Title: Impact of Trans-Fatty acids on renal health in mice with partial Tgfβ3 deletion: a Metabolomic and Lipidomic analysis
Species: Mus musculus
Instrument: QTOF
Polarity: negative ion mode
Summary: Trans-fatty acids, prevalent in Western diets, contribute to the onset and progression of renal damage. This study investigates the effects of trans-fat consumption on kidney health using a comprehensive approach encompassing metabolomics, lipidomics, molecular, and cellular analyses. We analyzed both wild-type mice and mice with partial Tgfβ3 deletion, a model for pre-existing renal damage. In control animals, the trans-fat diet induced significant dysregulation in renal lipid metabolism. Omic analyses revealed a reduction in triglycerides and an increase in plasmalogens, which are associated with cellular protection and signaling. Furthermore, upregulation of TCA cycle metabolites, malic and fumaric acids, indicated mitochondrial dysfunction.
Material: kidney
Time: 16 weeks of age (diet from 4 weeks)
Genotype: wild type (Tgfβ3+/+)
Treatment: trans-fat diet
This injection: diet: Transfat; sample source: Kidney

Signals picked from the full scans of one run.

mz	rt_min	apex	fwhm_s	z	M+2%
276.897	33.47	2.0e3	8	-	-
272.960	33.47	1.9e3	7	-	-
324.884	33.47	1.9e3	12	-	-
586.819	33.47	1.7e3	6	-	-
638.831	33.47	1.6e3	5	-	-
387.878	33.47	1.5e3	7	-	-
455.864	33.47	1.4e3	12	-	-
518.835	33.47	1.3e3	6	-	-
1054.953	33.47	1.1e3	26	-	-
260.920	33.47	1.0e3	5	-	-
1265.978	33.47	9.9e2	31	-	-
219.952	33.47	9.8e2	14	-	-
175.963	33.48	3.5e3	8	-	-
278.913	33.48	3.5e3	7	-	-
294.886	33.48	3.4e3	9	-	-
418.895	33.48	3.3e3	6	-	-
160.990	33.48	3.1e3	73	-	-
450.846	33.48	3.0e3	6	-	-
372.900	33.48	2.8e3	9	-	-
1115.990	33.48	2.6e3	13	-	-
115.990	33.48	2.3e3	10	-	-
440.889	33.48	2.3e3	8	-	-
70.999	33.48	2.2e3	11	-	-
502.857	33.48	2.1e3	6	-	-
308.907	33.48	2.0e3	7	-	-
449.850	33.48	1.8e3	5	-	-
570.846	33.48	1.6e3	6	-	-
97.005	33.48	1.5e3	12	-	-
356.923	33.48	1.3e3	9	-	-
274.956	33.48	1.3e3	9	-	-
147.941	33.48	1.2e3	39	-	-
632.812	33.48	1.2e3	4	-	-
433.870	33.48	1.2e3	4	-	-
716.777	33.48	1.1e3	5	-	-
648.789	33.48	1.1e3	4	-	-
706.818	33.48	9.4e2	7	-	-
132.960	33.50	3.8e3	71	-	-
850.952	33.50	3.4e3	38	-	-
148.956	33.50	3.3e3	10	-	-
310.861	33.50	3.0e3	8	-	-
